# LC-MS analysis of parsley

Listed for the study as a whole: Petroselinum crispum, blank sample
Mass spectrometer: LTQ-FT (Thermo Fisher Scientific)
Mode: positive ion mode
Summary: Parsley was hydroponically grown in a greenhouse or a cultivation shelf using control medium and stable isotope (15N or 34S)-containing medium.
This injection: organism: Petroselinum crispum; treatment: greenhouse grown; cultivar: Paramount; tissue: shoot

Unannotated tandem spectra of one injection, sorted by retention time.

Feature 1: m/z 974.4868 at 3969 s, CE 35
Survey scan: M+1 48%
+++ 50-100%: 812.3522 | ++ 15-50%: 665.3732, 683.3434 | + 0-15%: 794.3593, 845.2626, 827.2161, 956.3771, 647.4102, 899.3913, 737.4452, 776.5574

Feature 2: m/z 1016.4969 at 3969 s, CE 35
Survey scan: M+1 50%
+++ 50-100%: 855.3606, 308.2767 | ++ 15-50%: 999.3678, 837.2778, 854.6381, 888.3154, 726.1727, 708.3702 | + 0-15%: 819.3215, 725.2955, 529.4934, 530.4421, 870.2926, 942.4292

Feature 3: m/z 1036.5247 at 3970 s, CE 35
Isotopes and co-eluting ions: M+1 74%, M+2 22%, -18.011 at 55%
+++ 50-100%: 1018.2651 | ++ 15-50%: 1000.5283 | + 0-15%: 999.9153, 932.4415, 499.5226, 838.5353, 992.2460

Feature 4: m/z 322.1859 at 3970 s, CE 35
+++ 50-100%: 304.1347 | ++ 15-50%: 305.0705, 111.0958, 281.0441, 286.8445, 276.1789, 253.1623, 307.6751, 308.3030 | + 0-15%: 230.0217, 283.2141, 223.1521, 98.8939, 284.1384

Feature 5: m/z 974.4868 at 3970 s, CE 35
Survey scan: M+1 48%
+++ 50-100%: 813.4316 | ++ 15-50%: 666.4896, 812.5931, 665.4807 | + 0-15%: 684.3684, 795.3610, 828.4254, 846.3391, 957.3684, 900.3226, 738.5186, 737.6761, 648.2054, 683.1827

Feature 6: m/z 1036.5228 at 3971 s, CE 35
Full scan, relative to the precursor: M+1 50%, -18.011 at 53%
+++ 50-100%: 1018.3894, 1000.3689 | + 0-15%: 838.4836

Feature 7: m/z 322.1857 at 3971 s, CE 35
+++ 50-100%: 304.0121 | ++ 15-50%: 276.1217, 110.8824, 112.9403 | + 0-15%: 285.8217, 305.0392, 280.9887, 266.0943, 237.0955, 262.0992, 230.1418, 206.0183, 271.1096, 241.2518

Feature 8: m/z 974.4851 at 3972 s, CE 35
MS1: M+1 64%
+++ 50-100%: 813.3474 | ++ 15-50%: 666.3878, 665.4354, 846.1915, 828.2391, 812.3475, 684.2815 | + 0-15%: 957.1887, 795.5714, 683.4326, 648.4194, 900.4963, 827.2656

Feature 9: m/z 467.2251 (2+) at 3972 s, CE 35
+++ 50-100%: 449.3370, 409.3227, 407.2791 | ++ 15-50%: 325.7434, 349.4692, 386.1751, 771.2364, 423.4391, 801.9853, 395.2930, 244.9193, 366.9285, 265.1264, 405.1364

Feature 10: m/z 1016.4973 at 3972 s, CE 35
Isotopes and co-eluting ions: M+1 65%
+++ 50-100%: 856.2830 | ++ 15-50%: 1000.3044, 838.1841, 889.3525, 308.1192, 309.2639 | + 0-15%: 982.5183, 709.5742, 531.4548, 727.5186, 708.9609, 925.0315, 871.2717, 943.5404

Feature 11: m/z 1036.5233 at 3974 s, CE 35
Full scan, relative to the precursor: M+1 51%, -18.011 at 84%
+++ 50-100%: 1018.2825 | ++ 15-50%: 1000.1176 | + 0-15%: 1000.7617, 712.4092, 311.3343, 874.4182

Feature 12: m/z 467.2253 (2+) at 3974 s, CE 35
+++ 50-100%: 449.3821, 771.1833, 448.5502, 409.1024, 386.2480, 421.4095 | ++ 15-50%: 325.5069, 407.3568, 351.1211, 393.0860, 327.0333, 270.9569, 379.2859, 222.0305

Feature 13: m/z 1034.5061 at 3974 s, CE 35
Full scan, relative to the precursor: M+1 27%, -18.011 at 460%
+++ 50-100%: 1016.3477 | ++ 15-50%: 998.0198 | + 0-15%: 1007.1837, 743.0510, 628.4815, 872.2804, 649.0276, 836.4435, 368.2825, 652.7100, 904.9272, 999.6909

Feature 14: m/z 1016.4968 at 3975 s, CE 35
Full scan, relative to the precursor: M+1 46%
+++ 50-100%: 856.2532, 889.3756, 1000.3352 | ++ 15-50%: 838.3445, 855.2039, 308.1323, 529.2491 | + 0-15%: 854.3411, 726.4780, 310.0767, 309.1059, 691.5156, 307.2634, 665.3668

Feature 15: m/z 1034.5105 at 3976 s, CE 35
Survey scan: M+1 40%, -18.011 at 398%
+++ 50-100%: 1016.1202, 998.1174 | ++ 15-50%: 872.5768 | + 0-15%: 854.8157, 854.1206, 959.6021, 998.8354, 839.4054, 989.1946, 836.3646

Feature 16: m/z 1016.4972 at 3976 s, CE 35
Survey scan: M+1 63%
+++ 50-100%: 856.3569, 1000.3517 | ++ 15-50%: 889.2661, 308.0829, 838.3214 | + 0-15%: 309.1018, 310.1939, 709.4684, 855.2838, 727.4672, 837.4712, 726.5633, 461.3550, 530.4368

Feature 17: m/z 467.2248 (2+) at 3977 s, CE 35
+++ 50-100%: 449.1541 | ++ 15-50%: 386.1413, 391.2951, 326.1495, 423.0842, 407.1071 | + 0-15%: 382.0434, 770.9589, 335.1312, 409.3070, 421.1317, 444.1081, 457.9665, 296.4186

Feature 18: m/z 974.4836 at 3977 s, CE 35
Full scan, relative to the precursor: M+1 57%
+++ 50-100%: 813.3928 | ++ 15-50%: 666.3333, 812.5352, 665.3650 | + 0-15%: 846.2892, 684.3575, 828.3127, 795.4641, 738.5515, 957.4617, 683.2487, 777.5487, 900.5654, 648.4807

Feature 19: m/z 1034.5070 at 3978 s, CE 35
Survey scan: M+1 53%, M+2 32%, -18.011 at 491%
+++ 50-100%: 1016.3188 | ++ 15-50%: 998.4683, 854.4200, 872.3546, 836.2092, 970.7621 | + 0-15%: 783.2802, 529.4200, 980.5105, 930.2438, 878.4340, 902.8262, 475.2512, 880.1919

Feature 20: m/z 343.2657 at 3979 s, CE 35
+++ 50-100%: 325.1661 | + 0-15%: 314.3226, 307.1304

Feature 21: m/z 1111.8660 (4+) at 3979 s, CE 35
+++ 50-100%: 1518.5024 | ++ 15-50%: 704.9702 | + 0-15%: 1364.1029, 648.2408, 1012.5837, 1408.5787, 1574.9115, 648.9254, 639.3016, 1295.6199, 1519.3141, 592.0967, 1050.3138, 491.4018

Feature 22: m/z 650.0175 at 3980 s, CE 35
+++ 50-100%: 631.2907, 632.3528 | ++ 15-50%: 271.1681, 575.2477 | + 0-15%: 535.1644, 435.2018, 618.3740, 351.3640, 519.5556, 533.4304, 406.9504, 475.3722, 599.1751, 357.2562

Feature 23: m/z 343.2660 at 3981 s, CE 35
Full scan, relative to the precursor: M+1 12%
+++ 50-100%: 325.2767 | + 0-15%: 307.2966

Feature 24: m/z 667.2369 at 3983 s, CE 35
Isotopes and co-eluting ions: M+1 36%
+++ 50-100%: 287.1009, 648.5544, 505.0571, 535.0557 | ++ 15-50%: 634.5866, 609.4261, 454.7806, 323.0428, 504.2656, 623.2681, 649.1600, 631.3545, 417.2651, 427.3366

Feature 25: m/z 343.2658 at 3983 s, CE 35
+++ 50-100%: 325.1444 | + 0-15%: 314.3461, 315.3559, 307.1984

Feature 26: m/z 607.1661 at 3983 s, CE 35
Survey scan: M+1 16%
+++ 50-100%: 271.0235, 475.1754 | + 0-15%: 589.2653

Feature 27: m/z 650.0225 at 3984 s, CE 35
+++ 50-100%: 631.2803, 323.1536 | ++ 15-50%: 271.0012, 606.4232, 379.0070, 632.2468, 577.7162, 505.0390, 548.3934, 617.6357, 592.2570, 512.1255, 225.1247, 335.3792

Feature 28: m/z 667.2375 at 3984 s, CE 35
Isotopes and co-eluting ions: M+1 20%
+++ 50-100%: 505.0530, 287.1242 | ++ 15-50%: 453.2444, 535.1269, 648.7807, 455.1351, 631.3931, 291.0260, 347.4118, 593.2170, 614.1677, 613.1019, 321.2634 | + 0-15%: 328.8076

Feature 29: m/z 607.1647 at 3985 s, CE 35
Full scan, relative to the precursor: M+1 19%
+++ 50-100%: 271.0543, 475.1866 | + 0-15%: 589.3751

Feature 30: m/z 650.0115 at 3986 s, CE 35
+++ 50-100%: 270.9976, 631.1539 | ++ 15-50%: 568.3143, 455.1215, 617.4074, 323.2730, 570.9919, 575.2985, 613.9469, 517.0797, 623.4635, 481.2186, 561.4564, 497.1373

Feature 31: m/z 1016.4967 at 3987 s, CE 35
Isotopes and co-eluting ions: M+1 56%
+++ 50-100%: 854.2506 | ++ 15-50%: 308.0892, 998.2809, 836.2860, 887.3602, 725.3042 | + 0-15%: 707.3318, 461.4408, 980.3351, 941.4955, 529.3593, 689.5312, 818.3384, 470.1890

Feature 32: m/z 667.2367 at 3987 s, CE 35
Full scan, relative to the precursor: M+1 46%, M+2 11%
+++ 50-100%: 504.8760, 649.0218 | ++ 15-50%: 287.2603, 455.2092, 640.4720, 534.9634, 323.3321, 479.3868, 453.2912, 623.7712, 649.7615 | + 0-15%: 631.0998, 291.3131, 607.4802

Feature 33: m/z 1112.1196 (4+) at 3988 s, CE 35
+++ 50-100%: 1518.9814 | ++ 15-50%: 1518.2526, 704.9640 | + 0-15%: 648.2595, 1050.8512, 672.7236, 695.9258, 1012.6497, 1520.0304, 809.9651, 1550.5485, 1088.0762, 1414.2395, 591.8488

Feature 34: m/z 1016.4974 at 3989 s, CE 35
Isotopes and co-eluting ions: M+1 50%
+++ 50-100%: 854.2329 | ++ 15-50%: 308.0565, 998.4458, 836.2550, 887.3671, 725.3087 | + 0-15%: 818.3508, 707.3495, 529.3698, 461.3881, 941.3604, 980.5389, 869.3385, 689.3445

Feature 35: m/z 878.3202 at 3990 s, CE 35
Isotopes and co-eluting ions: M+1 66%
+++ 50-100%: 716.6409, 792.0366, 834.4848, 440.0757, 519.9567, 273.0497, 433.2217, 362.0061, 332.2822 | ++ 15-50%: 318.3365, 548.4540, 743.9836

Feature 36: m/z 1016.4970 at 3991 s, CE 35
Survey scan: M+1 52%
+++ 50-100%: 854.3361 | ++ 15-50%: 308.1251, 998.4099, 836.2648, 887.3273, 725.2121 | + 0-15%: 707.1187, 941.3488, 980.2971, 529.5083, 818.4084, 689.4387, 461.4142, 511.3697

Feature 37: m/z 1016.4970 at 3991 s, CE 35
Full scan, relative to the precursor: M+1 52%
+++ 50-100%: 855.3597 | ++ 15-50%: 999.3177, 308.1011, 854.3105, 837.4215, 726.3668, 888.3063, 836.3076 | + 0-15%: 998.5996, 462.3428, 725.4342, 981.6196, 309.1959, 887.3094

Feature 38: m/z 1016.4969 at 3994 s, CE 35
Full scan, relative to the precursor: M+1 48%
+++ 50-100%: 855.4174, 308.1100 | ++ 15-50%: 854.5018, 999.3837, 837.3217, 888.3469, 726.2502 | + 0-15%: 309.2006, 708.4373, 836.3678, 819.1808, 942.3131, 998.5447, 461.3422

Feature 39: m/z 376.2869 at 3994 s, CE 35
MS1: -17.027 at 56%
+++ 50-100%: 358.1479, 359.1537 | ++ 15-50%: 348.2452, 305.1169, 316.0755 | + 0-15%: 270.1173, 214.1163, 290.9871, 340.1511, 232.8280, 330.8709, 362.0682, 300.3299, 283.9721

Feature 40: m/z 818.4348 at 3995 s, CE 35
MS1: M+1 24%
+++ 50-100%: 800.2151 | ++ 15-50%: 656.2604, 794.2390 | + 0-15%: 670.8471, 773.9838, 704.5664, 742.4109, 536.7806, 602.2472, 688.5806, 238.9241, 551.2012, 354.2502, 389.2162

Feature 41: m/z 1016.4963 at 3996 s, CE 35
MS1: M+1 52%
+++ 50-100%: 855.3237 | ++ 15-50%: 999.3260, 307.9990, 888.2140, 836.8826, 854.3276, 837.5665, 309.1827, 726.2572 | + 0-15%: 981.2061, 708.2911, 942.2965, 870.1465, 725.5551

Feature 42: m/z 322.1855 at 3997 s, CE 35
+++ 50-100%: 303.9467 | ++ 15-50%: 111.0263 | + 0-15%: 286.2131, 305.0681, 122.8524, 192.1693, 275.9974, 224.2524, 112.9355, 279.9885, 183.2361, 262.2190, 205.0092, 280.9945

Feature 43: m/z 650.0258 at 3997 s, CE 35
+++ 50-100%: 631.3229 | ++ 15-50%: 271.1676, 617.2625, 641.0139, 631.9595, 399.2250, 461.0825, 635.4278, 322.9873, 369.2355, 632.6505, 633.3359, 488.2983, 307.0895

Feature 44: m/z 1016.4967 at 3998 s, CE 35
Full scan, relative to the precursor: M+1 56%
+++ 50-100%: 856.4070, 1000.2893, 889.0834 | ++ 15-50%: 838.3557, 855.3066, 308.9880, 982.3276, 854.3046 | + 0-15%: 727.3566, 310.0830, 308.0066, 708.6138, 943.3033, 461.3482

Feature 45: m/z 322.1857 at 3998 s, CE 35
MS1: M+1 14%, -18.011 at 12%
+++ 50-100%: 303.9525 | + 0-15%: 110.9673, 281.0487, 305.0089, 285.9569, 286.8937, 191.8129, 293.9981, 99.0505, 292.2301, 95.0029, 213.1434, 277.2524, 280.2713

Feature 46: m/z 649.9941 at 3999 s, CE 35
+++ 50-100%: 631.2915, 271.2178 | ++ 15-50%: 562.3402, 526.4269, 632.3460, 604.0543, 599.5543, 284.9698, 493.1050, 613.4036, 512.4186, 272.1909 | + 0-15%: 458.2593, 503.3661

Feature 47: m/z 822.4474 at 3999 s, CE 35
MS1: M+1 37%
+++ 50-100%: 607.3687, 463.2191 | ++ 15-50%: 769.3560, 804.3320, 689.7822 | + 0-15%: 784.0481, 768.4297, 412.3699, 713.8369, 751.6039, 641.6882, 737.5074, 779.0439, 374.0619

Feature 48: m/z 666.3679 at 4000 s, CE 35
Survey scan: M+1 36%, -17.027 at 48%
+++ 50-100%: 648.6025, 496.4745 | ++ 15-50%: 622.6733, 393.4793, 469.3525, 619.9355, 539.9667, 534.5035, 325.0760, 647.5972, 604.5995, 585.0072, 324.2109, 261.1667

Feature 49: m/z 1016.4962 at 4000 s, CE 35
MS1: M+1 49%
+++ 50-100%: 856.1926, 838.2550 | ++ 15-50%: 1000.1747, 308.1682, 727.1127, 889.3063, 725.8999, 943.3853, 309.0399, 982.2291, 310.2194, 709.2284, 866.3832 | + 0-15%: 770.5590

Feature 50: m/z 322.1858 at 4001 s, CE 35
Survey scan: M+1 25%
+++ 50-100%: 304.0266 | ++ 15-50%: 286.0795 | + 0-15%: 111.0503, 305.0404, 275.9653, 94.9263, 113.0121, 151.0475, 135.8830, 136.9598, 234.2594, 100.9096, 172.9778, 248.7476

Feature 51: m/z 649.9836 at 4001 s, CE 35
+++ 50-100%: 271.1550, 631.4059, 632.3657 | ++ 15-50%: 604.5349, 599.8755, 561.0460, 519.1613, 614.1254, 574.0425, 417.2325, 371.2040, 533.0565 | + 0-15%: 383.3473, 585.4725

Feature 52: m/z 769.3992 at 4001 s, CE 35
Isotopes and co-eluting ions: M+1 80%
+++ 50-100%: 751.3082, 607.5114 | ++ 15-50%: 463.2813, 635.1970, 746.0225, 481.4963, 539.5099, 567.5062, 543.5901, 254.8696, 377.2352, 695.4746 | + 0-15%: 596.5252, 732.7375

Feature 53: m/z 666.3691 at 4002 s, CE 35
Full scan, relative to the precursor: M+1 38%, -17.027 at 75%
+++ 50-100%: 648.3963 | ++ 15-50%: 325.3430, 428.4191, 450.1221, 620.1652, 564.3484, 518.7660, 581.4662, 639.0460, 628.2471, 294.1445, 310.2466 | + 0-15%: 227.2870, 440.0410

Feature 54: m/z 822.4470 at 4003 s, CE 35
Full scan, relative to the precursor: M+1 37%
+++ 50-100%: 607.2649 | ++ 15-50%: 463.3077 | + 0-15%: 751.5513, 365.9547, 723.9131, 778.7187, 804.3976, 445.3934, 766.6804, 660.5566, 678.8852, 769.5844, 786.9581, 681.7341

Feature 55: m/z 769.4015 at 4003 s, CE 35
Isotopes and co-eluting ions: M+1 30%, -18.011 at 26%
+++ 50-100%: 751.3191, 607.4965, 505.5924 | ++ 15-50%: 702.0672, 743.6594, 737.4045, 559.0472, 499.3190, 335.3692, 635.1665, 342.3166, 492.5507, 726.7018, 609.3741

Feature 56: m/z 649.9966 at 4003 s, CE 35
+++ 50-100%: 631.3331, 475.1313, 271.2059, 632.4319, 575.3340, 617.3506 | ++ 15-50%: 599.2457, 607.3917, 530.2502, 506.7971, 189.1973, 391.2778, 544.6395, 587.0884

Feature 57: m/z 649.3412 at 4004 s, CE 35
+++ 50-100%: 631.2924, 271.1762 | ++ 15-50%: 613.1768, 431.2710, 639.3467, 534.7761, 630.2480, 598.9721, 475.3179, 603.2739, 466.2533, 587.4775, 349.4006, 187.1750

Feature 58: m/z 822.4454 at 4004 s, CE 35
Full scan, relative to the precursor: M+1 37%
+++ 50-100%: 607.3348 | ++ 15-50%: 463.2801 | + 0-15%: 346.6893, 778.7008, 810.1463, 751.2830, 804.4627, 693.3815, 769.2582, 766.1411, 555.1508, 719.9464, 628.5759, 732.9609

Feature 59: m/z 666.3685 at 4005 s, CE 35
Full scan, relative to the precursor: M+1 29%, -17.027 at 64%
+++ 50-100%: 648.2412 | ++ 15-50%: 649.0761, 465.2408, 440.1651, 552.2241, 324.8908, 416.0750, 468.8924 | + 0-15%: 272.1019, 630.1883, 588.9033, 606.0339, 604.2785, 442.2375

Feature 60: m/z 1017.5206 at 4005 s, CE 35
+++ 50-100%: 855.3071 | ++ 15-50%: 308.0545, 837.2920, 999.3446, 854.1936, 785.3104 | + 0-15%: 309.2126, 530.2538, 689.9984, 888.0813, 726.4987, 819.3741, 930.3202, 461.5568

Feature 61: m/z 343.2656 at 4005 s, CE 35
+++ 50-100%: 325.2427 | + 0-15%: 307.3122

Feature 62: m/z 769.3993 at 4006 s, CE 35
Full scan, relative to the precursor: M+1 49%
+++ 50-100%: 751.5964 | ++ 15-50%: 750.9334, 607.5017, 666.1136, 463.4723, 738.5201, 571.5455, 625.7708, 269.2863, 395.0931, 733.4030, 635.2433, 508.3094 | + 0-15%: 353.1843

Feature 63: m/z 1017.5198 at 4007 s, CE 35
+++ 50-100%: 855.2584 | ++ 15-50%: 999.4541, 837.3677, 308.1249, 854.5942, 942.4026, 888.3889, 726.3338 | + 0-15%: 530.4842, 547.7322, 309.1938, 819.1827, 981.3481, 887.3931

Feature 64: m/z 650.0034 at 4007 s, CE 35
+++ 50-100%: 631.4417, 555.6996, 270.9947, 311.3101 | ++ 15-50%: 324.3841, 591.4310, 561.8378, 605.1859, 272.1230, 305.6663, 400.3049, 598.2392, 606.1134, 423.4766

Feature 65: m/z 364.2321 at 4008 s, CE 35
+++ 50-100%: 346.2690, 229.9698 | ++ 15-50%: 347.0783, 306.2742, 322.9137 | + 0-15%: 206.1183, 113.0172, 114.8645, 249.2843, 300.9427, 290.2180, 348.3253, 223.9960, 334.3384

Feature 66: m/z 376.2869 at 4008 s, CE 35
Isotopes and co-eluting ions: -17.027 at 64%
+++ 50-100%: 358.3916, 359.1483 | ++ 15-50%: 340.2227, 334.3822, 349.3058, 313.2246 | + 0-15%: 362.2904, 341.3212, 136.9989, 291.8634, 299.2412, 276.1701, 203.9911, 192.8806

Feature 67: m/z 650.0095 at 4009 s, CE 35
+++ 50-100%: 631.3006, 272.1292 | ++ 15-50%: 618.3026, 519.4084, 575.1770, 271.2793, 536.2281, 605.0805, 313.2542, 549.0358, 596.5104, 311.2073, 632.1605, 473.4685

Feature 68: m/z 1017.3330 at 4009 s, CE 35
+++ 50-100%: 854.2061, 308.0245 | ++ 15-50%: 855.3810, 725.4037, 998.5134, 836.3820, 999.5325, 887.2218 | + 0-15%: 837.3872, 707.3196, 818.5416, 708.4443, 768.0677, 690.4341

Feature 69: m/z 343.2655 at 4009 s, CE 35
+++ 50-100%: 325.2429

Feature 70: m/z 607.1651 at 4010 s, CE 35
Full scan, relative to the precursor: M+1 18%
+++ 50-100%: 271.0392, 475.1750 | + 0-15%: 589.4326, 403.1777, 571.3973, 395.2685

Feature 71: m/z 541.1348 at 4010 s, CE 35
+++ 50-100%: 255.1578, 231.1536 | ++ 15-50%: 377.0984, 229.0677, 211.0239, 522.5991, 409.1971, 531.9080, 358.9741, 213.0562, 483.3713, 290.9643, 411.3661, 423.1552

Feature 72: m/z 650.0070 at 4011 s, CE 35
+++ 50-100%: 632.5219, 271.1011, 630.9949, 344.1865, 631.8137 | ++ 15-50%: 491.9029, 605.4570, 613.9052, 377.2261, 589.4380, 517.4238, 489.5396, 615.2213, 418.0772

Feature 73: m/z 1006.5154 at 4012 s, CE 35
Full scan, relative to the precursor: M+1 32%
+++ 50-100%: 988.1294 | ++ 15-50%: 852.1869 | + 0-15%: 844.4611, 970.4847, 859.4407, 985.7200, 989.6918, 469.6609, 913.0900, 988.7850, 764.2994, 308.0202, 969.5500, 715.3002

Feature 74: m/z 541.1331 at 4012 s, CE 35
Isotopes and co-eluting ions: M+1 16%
+++ 50-100%: 523.2604, 255.1055, 231.1488, 377.0348 | ++ 15-50%: 229.0428, 273.0708, 211.1138, 367.1586, 335.2961, 359.0134, 496.9984, 213.0509, 187.0397, 310.8403

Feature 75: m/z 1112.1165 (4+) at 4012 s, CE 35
+++ 50-100%: 1518.5183 | ++ 15-50%: 704.8664 | + 0-15%: 1294.1841, 648.3303, 859.4590, 1519.6149, 591.9081, 1012.8589, 705.6226, 696.1805, 534.5121, 549.1025, 1574.9749, 1037.5286

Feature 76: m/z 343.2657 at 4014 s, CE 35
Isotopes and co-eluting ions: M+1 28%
+++ 50-100%: 325.3159 | + 0-15%: 314.3343, 315.3544, 307.2502

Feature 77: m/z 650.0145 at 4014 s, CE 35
+++ 50-100%: 631.4910 | ++ 15-50%: 271.1305, 488.3486, 259.1304, 613.8134, 606.6913, 633.2594, 561.5438 | + 0-15%: 518.1407, 191.9775, 617.4353, 421.0819, 618.3742, 459.4006

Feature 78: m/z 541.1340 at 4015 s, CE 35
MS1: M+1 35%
+++ 50-100%: 377.1502, 255.1263, 230.9267, 359.1783 | ++ 15-50%: 523.2799, 273.1356, 351.1855, 229.1205, 211.0553, 423.1239, 522.2964, 341.0547, 227.0660, 182.8315

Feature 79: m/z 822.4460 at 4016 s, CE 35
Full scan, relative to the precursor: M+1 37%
+++ 50-100%: 608.2314 | ++ 15-50%: 464.4119, 607.5887 | + 0-15%: 805.5706, 590.4005, 724.3380, 752.8350, 676.7128, 301.1116, 270.0897, 446.2494, 661.5679, 463.5440, 340.1256

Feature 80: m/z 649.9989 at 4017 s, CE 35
+++ 50-100%: 631.3587, 271.1880 | ++ 15-50%: 632.5528, 616.2999, 487.2114, 617.7171, 414.9363, 272.2803, 433.4550, 473.4658, 449.2684, 348.3825, 633.4539, 254.9408

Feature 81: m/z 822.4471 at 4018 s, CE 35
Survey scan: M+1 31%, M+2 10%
+++ 50-100%: 608.4326 | ++ 15-50%: 805.3607, 752.5756, 464.3676, 463.3798 | + 0-15%: 607.2941, 661.6114, 413.9792, 745.5439, 770.4389, 721.8062, 787.3940, 720.8728, 294.1700

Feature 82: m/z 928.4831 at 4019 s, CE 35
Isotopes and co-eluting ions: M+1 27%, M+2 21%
+++ 50-100%: 766.3477 | + 0-15%: 677.3299, 748.3672, 645.3765, 892.4981, 874.4791, 790.5306

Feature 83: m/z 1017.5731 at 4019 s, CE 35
+++ 50-100%: 308.1635, 855.4453, 837.4415, 854.6235 | ++ 15-50%: 999.7404, 888.2839, 769.3215, 530.1725, 878.6099, 725.7178, 942.4789, 766.0847, 924.8646, 999.1187

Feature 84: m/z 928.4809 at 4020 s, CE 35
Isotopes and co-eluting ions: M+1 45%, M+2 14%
+++ 50-100%: 766.4093 | + 0-15%: 677.4179, 748.4041, 892.3986, 645.4211, 874.4329, 790.4294

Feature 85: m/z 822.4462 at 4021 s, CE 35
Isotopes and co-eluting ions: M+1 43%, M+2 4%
+++ 50-100%: 608.1768 | ++ 15-50%: 464.4420, 805.3146, 770.2949 | + 0-15%: 463.1281, 657.0797, 796.7131, 445.3806, 535.2935, 779.5407, 787.8157, 271.2116, 446.2115, 752.6260

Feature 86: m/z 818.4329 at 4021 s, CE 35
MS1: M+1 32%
+++ 50-100%: 800.2269 | + 0-15%: 703.5416, 656.6049, 624.5798, 686.5422, 478.2309, 389.4402, 625.2349, 493.8139, 626.3164, 517.2782, 765.3863, 422.7688

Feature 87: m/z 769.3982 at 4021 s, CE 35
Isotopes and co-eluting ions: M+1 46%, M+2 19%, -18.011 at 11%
+++ 50-100%: 752.4434, 608.2084 | ++ 15-50%: 572.2477, 734.6378, 698.2792, 589.8997, 591.7986, 580.0952, 512.0832, 706.1047, 404.4651, 745.9103 | + 0-15%: 484.3044, 590.8565

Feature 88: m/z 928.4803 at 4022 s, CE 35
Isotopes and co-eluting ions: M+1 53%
+++ 50-100%: 766.3458 | + 0-15%: 677.4808, 748.3879, 645.4151, 874.5024, 892.4877, 790.4908

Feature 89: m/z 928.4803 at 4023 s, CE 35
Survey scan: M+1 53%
+++ 50-100%: 767.3843 | ++ 15-50%: 766.4096, 678.3792 | + 0-15%: 893.3303, 749.4322, 646.4637, 677.4276, 875.5087, 809.4301

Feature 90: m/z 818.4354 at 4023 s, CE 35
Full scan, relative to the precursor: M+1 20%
+++ 50-100%: 800.1504 | + 0-15%: 656.3936, 517.3575, 638.2853, 586.3483, 800.8146, 490.7820, 347.2157, 552.1704, 512.0690, 661.0422, 781.7103, 785.2020, 410.8766

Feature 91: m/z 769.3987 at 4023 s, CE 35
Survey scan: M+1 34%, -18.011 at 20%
+++ 50-100%: 752.4101 | ++ 15-50%: 554.4859, 608.3030, 572.4117 | + 0-15%: 491.2443, 506.3401, 753.2451, 726.3884, 590.2921, 712.3243, 571.0092, 465.0692, 420.4974, 494.3841
